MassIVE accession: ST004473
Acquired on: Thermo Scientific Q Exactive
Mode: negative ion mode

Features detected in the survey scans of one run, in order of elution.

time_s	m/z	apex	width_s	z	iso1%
392	870.678	6.2e4	37	-	-
392	500.655	6.0e4	17	-	-
392	355.485	4.8e4	29	-	-
392	217.068	4.2e4	13	-	-
392	421.227	3.9e4	22	-	-
394	218.034	4.1e5	47	-	-
394	293.176	1.6e5	44	-	-
394	837.674	6.8e4	33	-	-
394	624.661	6.0e4	21	-	-
394	758.501	5.6e4	10	-	-
394	978.016	5.4e4	26	-	-
394	703.500	5.2e4	14	-	-
394	108.057	4.2e4	14	-	-
395	118.041	2.8e5	53	-	-
395	141.030	7.9e4	16	-	-
395	168.137	6.1e4	19	-	-
395	187.039	5.8e4	47	-	-
395	219.141	5.5e4	46	-	-
395	836.342	5.4e4	10	-	-
395	733.996	4.8e4	16	-	-
395	674.338	4.0e4	14	-	-
396	70.927	7.7e4	16	-	-
396	140.923	7.5e4	19	-	-
396	142.919	7.4e4	16	-	-
396	534.991	5.7e4	33	-	-
396	483.986	4.6e4	20	-	-
396	379.491	4.4e4	11	-	-
396	171.103	4.3e4	9	-	-
398	137.083	1.2e5	24	-	-
399	251.115	7.1e4	20	-	-
401	165.078	3.4e5	21	-	-
401	553.991	2.0e5	39	-	-
401	443.325	1.5e5	43	-	-
401	514.661	1.5e5	43	-	-
401	221.053	4.7e4	10	-	-
402	106.041	3.5e5	10	-	-
402	220.031	1.4e5	47	-	-
402	273.484	6.1e4	27	-	-
402	118.001	4.4e4	11	-	-
409	141.029	9.8e4	53	-	-
